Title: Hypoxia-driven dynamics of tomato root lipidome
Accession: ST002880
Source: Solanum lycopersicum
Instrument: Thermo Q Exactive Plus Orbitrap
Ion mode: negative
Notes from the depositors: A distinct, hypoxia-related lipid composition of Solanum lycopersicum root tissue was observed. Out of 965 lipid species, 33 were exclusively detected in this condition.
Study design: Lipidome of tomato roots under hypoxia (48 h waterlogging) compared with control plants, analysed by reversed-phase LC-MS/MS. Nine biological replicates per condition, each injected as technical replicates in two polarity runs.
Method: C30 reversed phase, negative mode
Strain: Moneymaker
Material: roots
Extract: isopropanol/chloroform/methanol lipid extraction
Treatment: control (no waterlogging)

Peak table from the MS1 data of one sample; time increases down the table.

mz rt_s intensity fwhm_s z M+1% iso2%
145.9301 740 5.4e5 19 - - -
259.9008 740 4.9e5 14 1 8 -
303.8986 740 3.5e5 13 1 20 -
226.9782 740 3.2e5 14 - - -
201.8585 740 3.1e5 16 - - -
213.9103 740 2.5e5 14 1 12 -
417.8760 740 1.7e5 11 1 32 -
101.9400 740 1.4e5 22 - - -
198.8638 740 1.4e5 13 - - -
333.8561 740 1.2e5 16 - - -
274.8960 740 1.2e5 13 - - -
144.9166 740 1.0e5 13 - - -
335.8562 740 8.8e4 13 - - -
148.9380 740 8.5e4 58 - - -
353.2124 740 8.1e4 38 - - -
700.4836 740 6.5e4 10 - - -
728.5309 740 6.1e4 13 - - -
199.8505 742 4.7e5 14 - - -
575.4354 742 4.6e5 10 1 42 -
118.9255 742 3.9e5 11 - - -
136.8905 742 2.8e5 29 - - -
131.9145 742 2.6e5 18 1 14 -
147.9201 742 2.5e5 81 - - -
256.9064 742 2.1e5 18 - - -
102.9305 742 2.0e5 11 - - -
336.8558 742 1.9e5 14 1 17 46
342.8552 742 1.7e5 16 - - -
115.9607 742 1.5e5 17 - - -
334.8549 742 1.4e5 14 - - -
112.9461 742 1.3e5 16 - - -
341.8575 742 1.2e5 16 - - -
260.8991 742 1.2e5 18 - - -
330.8570 742 1.1e5 13 - - -
160.9901 742 1.1e5 33 - - -
135.8937 742 9.2e4 39 - - -
217.8535 742 8.4e4 61 - - -
180.9726 742 7.8e4 19 - - -
332.8554 742 7.8e4 13 - - -
551.1989 742 7.4e4 16 - - -
242.9057 742 7.4e4 13 - - -
